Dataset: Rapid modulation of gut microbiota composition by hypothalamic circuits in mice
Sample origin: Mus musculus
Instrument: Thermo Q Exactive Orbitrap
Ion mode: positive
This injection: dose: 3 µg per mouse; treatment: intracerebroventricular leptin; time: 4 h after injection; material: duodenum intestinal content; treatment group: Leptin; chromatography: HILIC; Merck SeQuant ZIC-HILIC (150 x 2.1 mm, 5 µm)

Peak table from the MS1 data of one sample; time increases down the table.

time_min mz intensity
2.89 228.123 1.1e5
2.89 519.326 8.7e4
2.89 510.328 7.5e4
2.89 157.097 6.6e4
2.89 171.076 6.1e4
2.89 130.109 5.9e4
2.89 70.065 5.7e4
2.89 95.063 5.2e4
2.89 148.042 4.7e4
2.89 164.107 4.5e4
2.89 144.138 4.4e4
2.89 203.139 4.3e4
2.89 130.061 4.0e4
2.89 148.112 3.4e4
2.89 150.128 3.3e4
2.89 152.058 3.0e4
2.89 151.087 2.8e4
2.89 110.055 2.7e4
2.95 500.249 1.7e6
2.95 675.334 1.6e5
2.95 92.037 4.3e4
2.95 81.025 4.0e4
3.00 233.113 3.2e5
3.00 210.149 2.8e5
3.00 215.103 2.7e5
3.00 272.160 2.6e5
3.00 371.192 1.0e5
3.00 83.069 3.1e4
3.06 60.045 4.2e5
3.06 375.129 1.6e5
3.06 343.197 9.9e4
3.06 627.369 7.0e4
3.11 83.081 8.6e5
3.11 83.063 8.2e5
3.11 496.272 7.3e5
3.11 67.042 3.8e5
3.11 83.040 2.6e5
3.11 96.057 7.4e4
3.11 377.324 6.4e4
3.16 134.095 1.4e6
3.16 318.315 1.0e6
3.16 514.283 1.0e6
3.16 212.237 5.4e5
3.16 92.003 2.4e5
3.16 114.126 1.5e5
3.16 162.128 1.4e5
3.22 290.284 1.4e6
3.22 304.323 1.2e6
3.22 304.153 7.1e5
3.22 496.309 4.8e5
3.22 304.333 4.0e5
3.22 83.058 3.3e5
3.22 82.053 1.1e5
3.27 375.187 2.2e5
3.27 288.155 9.4e4
3.32 61.027 1.4e6
3.32 63.044 1.2e6
3.32 515.315 9.9e5
3.32 61.042 8.9e5
3.32 72.081 8.3e5
3.32 103.063 6.8e5
3.32 61.037 6.4e5
3.32 240.069 3.8e5
3.32 194.117 3.6e5
3.32 560.336 2.9e5
3.32 529.294 2.2e5
3.32 480.278 1.3e5
3.32 300.192 1.0e5
3.32 371.228 7.0e4
3.32 203.103 6.6e4
3.32 447.225 5.2e4
3.32 282.279 4.0e4
3.38 298.346 3.4e5
3.38 318.279 2.8e5
3.38 698.353 2.8e5
3.38 714.506 2.7e5
3.38 152.071 1.8e5
3.38 201.087 1.5e5
3.38 228.196 1.1e5
3.38 463.221 1.1e5
3.38 227.102 9.6e4
3.38 190.107 5.3e4
3.38 122.027 4.4e4
3.38 738.506 4.3e4
3.38 96.044 3.7e4
3.43 224.083 1.4e6
3.43 118.086 1.2e6
3.43 100.076 1.1e6
3.43 74.096 1.0e6
3.43 320.127 4.1e5
3.43 118.068 2.5e5
3.43 442.367 2.4e5
3.43 357.213 1.6e5
3.43 207.057 1.6e5
3.43 742.537 1.5e5
3.43 168.065 1.4e5
3.43 141.113 1.1e5
3.43 217.118 1.0e5
3.43 86.096 9.1e4
3.43 130.061 7.6e4
3.43 112.076 4.8e4
3.43 128.107 4.6e4
3.49 130.159 1.6e6
3.49 283.103 5.4e5
3.49 190.071 5.2e5
3.49 486.233 4.5e5
3.49 240.036 4.0e5
3.49 130.050 2.5e5
3.49 428.352 1.6e5
3.49 446.224 1.2e5
3.49 176.038 1.1e5
3.49 113.071 9.6e4
3.49 136.112 9.6e4
3.49 290.154 8.4e4
3.49 168.123 4.7e4
3.49 171.076 4.2e4
3.54 370.367 7.5e5
3.54 104.053 2.8e5
3.54 256.300 2.7e5
3.54 148.060 2.1e5
3.54 395.167 1.7e5
3.54 240.159 8.7e4
3.54 431.250 5.2e4
3.60 366.336 1.5e6
3.60 368.352 1.3e6
3.60 353.083 8.5e5
3.60 180.138 6.3e5
3.60 272.124 4.6e5
3.60 340.321 4.1e5
3.60 60.081 2.8e5
3.60 126.066 2.7e5
3.60 233.165 2.1e5
3.60 226.159 1.9e5
3.60 483.297 1.9e5
3.60 718.538 1.7e5
3.60 364.320 1.1e5
3.60 486.292 8.2e4
3.60 276.101 7.8e4
3.60 359.192 7.0e4
3.60 244.129 6.3e4
3.60 306.279 6.2e4
3.60 263.069 6.0e4
3.60 241.093 4.7e4
3.60 142.123 4.0e4
3.60 413.239 4.0e4
3.65 140.071 3.8e5
3.65 60.045 3.7e5
3.65 454.266 3.0e5
3.65 320.294 2.9e5
3.65 367.237 2.0e5
3.65 393.151 1.7e5
3.65 256.263 1.1e5
3.65 350.138 5.2e4
3.65 81.064 4.9e4
3.65 343.197 4.5e4
3.65 113.034 4.3e4
3.65 522.286 3.9e4
3.65 152.082 3.7e4
3.65 684.338 3.5e4
3.65 175.108 3.5e4
3.65 175.131 3.1e4
3.65 124.052 2.8e4
3.65 99.055 2.7e4
3.71 132.102 1.5e6
3.71 151.061 1.5e6
3.71 100.076 1.0e6
3.71 257.113 5.2e5
3.71 152.050 4.8e5
3.71 115.050 3.0e5
3.71 690.506 2.4e5
3.71 228.232 2.1e5
3.71 125.096 1.9e5
3.71 647.339 1.7e5
3.71 240.196 9.6e4
3.71 336.253 8.9e4
3.71 131.016 7.4e4
3.71 331.161 7.2e4
3.71 193.170 6.9e4
3.71 154.061 6.8e4
3.71 267.172 6.7e4
3.71 226.118 6.4e4
3.71 512.267 6.3e4
3.71 530.297 5.9e4
3.71 108.081 4.3e4
3.71 387.223 3.0e4
3.76 234.079 6.4e5
3.76 426.372 5.0e5
3.76 306.111 4.2e5
3.76 154.123 2.8e5
3.76 442.367 2.3e5
3.76 152.107 2.3e5
3.76 251.106 1.2e5
3.76 110.060 9.7e4
3.76 83.052 5.7e4
3.76 186.185 5.6e4
3.76 196.133 4.6e4
3.76 372.310 4.2e4
3.76 349.248 4.2e4
3.76 86.024 4.1e4
3.76 164.107 3.6e4
3.82 200.237 8.5e5
3.82 221.110 6.7e5
3.82 498.325 2.3e5
3.82 144.175 1.9e5
3.82 412.357 1.4e5
3.87 517.289 7.2e4
3.87 236.201 3.8e4
3.87 212.128 3.8e4
3.93 416.388 6.7e5
3.93 326.207 2.3e5
3.93 440.250 8.0e4
3.93 371.192 8.0e4
3.93 205.170 7.0e4
3.93 220.169 6.8e4
3.93 183.076 5.9e4
3.93 316.150 5.2e4
3.93 229.155 3.2e4
3.93 171.138 2.9e4
3.93 192.102 2.5e4
3.98 335.233 7.9e4
3.98 179.154 5.1e4
4.03 226.123 1.2e6
4.03 155.154 3.7e5
4.03 220.100 1.1e5
4.03 403.164 1.0e5
4.03 500.319 8.3e4
4.03 545.293 5.9e4
4.03 211.108 5.4e4
4.03 176.143 2.9e4
4.03 192.138 2.9e4
4.09 464.282 7.7e5
4.09 84.057 6.0e5
4.09 196.112 4.4e5
4.09 186.222 3.0e5
4.09 222.185 2.8e5
4.09 533.395 1.9e5
4.09 144.138 9.3e4
4.09 580.243 6.1e4
4.09 227.139 5.4e4
4.09 129.331 5.3e4
4.09 97.076 5.3e4
4.09 210.112 2.6e4
4.14 180.138 3.2e5
4.14 178.123 8.6e4
4.14 128.143 6.8e4
4.14 184.112 5.4e4
4.14 534.357 4.1e4
4.14 95.085 3.9e4
4.20 191.154 8.1e4
4.20 531.342 6.4e4
4.20 531.351 6.4e4
4.25 312.191 1.5e6
4.25 444.383 6.3e5
4.25 188.201 5.0e5
4.25 496.272 3.5e5
4.25 67.042 3.0e5
4.25 446.399 3.0e5
4.25 465.285 2.6e5
4.25 240.196 2.1e5
4.25 514.283 1.8e5
4.25 326.109 1.4e5
4.25 215.139 1.2e5
4.25 162.128 1.1e5
4.25 208.170 1.1e5
4.25 375.187 7.7e4
4.25 387.187 4.9e4
4.25 484.378 4.7e4
4.25 204.149 4.5e4
4.30 515.315 6.2e5
4.30 767.400 4.7e5
4.30 414.336 4.3e5
4.30 534.309 3.7e5
4.30 498.288 2.8e5
4.30 781.379 2.6e5
4.30 83.081 2.2e5
4.30 261.108 1.3e5
4.30 432.383 1.1e5
4.30 226.144 8.0e4
4.30 496.326 7.9e4
4.30 332.297 6.8e4
4.30 448.306 6.7e4
4.30 478.261 6.0e4
4.30 239.139 6.0e4
4.30 320.160 5.4e4
4.30 223.123 4.0e4
4.30 170.096 3.7e4
4.30 175.071 3.4e4
4.30 151.087 2.9e4
4.36 155.107 3.0e5
4.36 268.084 2.1e5
4.36 513.299 1.9e5
4.36 788.543 8.6e4
4.36 219.097 8.5e4
4.36 526.287 7.4e4
4.36 417.234 6.7e4
4.36 106.050 6.1e4
4.36 180.102 3.7e4
4.36 301.249 3.6e4
4.36 521.512 3.5e4
4.36 165.102 3.3e4
4.41 269.101 8.9e5
4.41 98.060 3.0e5
4.41 792.576 2.7e5
4.41 81.046 2.2e5
4.41 312.130 2.2e5
4.41 67.025 2.0e5
4.41 196.170 1.8e5
4.41 442.367 1.5e5
4.41 573.356 1.2e5
4.41 284.294 1.2e5
4.41 166.072 1.2e5
4.41 106.053 8.9e4
4.41 244.129 7.7e4
4.41 230.248 7.3e4
4.41 95.064 5.7e4
4.41 71.060 4.1e4
4.41 326.305 3.1e4
4.41 73.028 2.9e4
4.41 181.072 2.9e4
4.47 404.142 1.6e6
4.47 178.134 1.5e6
4.47 100.076 1.4e6
4.47 88.039 7.7e5
4.47 83.063 7.0e5
4.47 764.543 5.1e5
4.47 868.459 2.7e5
4.47 137.033 2.2e5
4.47 794.589 1.7e5
4.47 373.208 1.3e5
4.47 300.201 9.7e4
4.47 290.134 7.7e4
4.47 180.088 7.2e4
4.47 158.096 6.9e4
4.47 357.213 5.5e4
4.47 470.260 5.5e4
4.47 195.088 4.3e4
4.47 249.053 3.8e4
4.47 409.314 3.5e4
4.47 165.112 3.3e4
4.47 110.054 3.2e4
4.47 71.013 3.1e4
4.52 178.072 1.4e6
4.52 137.053 1.3e6
4.52 766.559 1.1e6
4.52 137.002 8.5e5
4.52 137.037 5.8e5
4.52 137.038 5.7e5
4.52 79.029 4.9e5
4.52 60.045 4.3e5
4.52 60.081 3.3e5
4.52 636.342 3.3e5
4.52 119.035 2.5e5
4.52 64.016 2.5e5
4.52 163.123 2.3e5
4.52 158.100 2.0e5
4.52 79.990 2.0e5
4.52 883.555 1.8e5
4.52 577.517 1.0e5
4.52 135.066 1.0e5
4.52 136.038 9.8e4
4.52 282.119 9.7e4
4.52 179.064 9.7e4
4.52 324.289 9.6e4
4.52 634.326 9.2e4
4.52 300.289 8.4e4
4.52 197.092 8.1e4
4.52 122.084 8.0e4
4.52 310.139 7.7e4
4.52 440.352 7.2e4
4.52 134.081 6.9e4
4.52 361.171 6.5e4
4.52 272.160 6.4e4
4.52 239.149 6.3e4
4.52 145.108 6.1e4
4.52 749.530 5.1e4
4.52 189.123 4.0e4
4.52 131.118 4.0e4
4.52 280.263 3.5e4
4.52 420.331 3.3e4
4.58 885.570 5.8e5
4.58 274.081 5.5e5
4.58 154.072 5.4e5
4.58 159.028 5.0e5
4.58 652.337 4.9e5
4.58 110.035 3.4e5
4.58 650.322 3.1e5
4.58 250.104 3.0e5
4.58 175.002 1.6e5
4.58 160.062 1.5e5
4.58 182.103 1.2e5
4.58 138.030 1.0e5
4.58 476.216 7.2e4
4.58 226.165 6.7e4
4.58 119.033 5.7e4
4.58 165.139 5.3e4
4.58 144.175 5.2e4
4.58 158.117 5.2e4
4.58 156.072 5.0e4
4.58 140.107 4.8e4
4.58 209.138 4.6e4
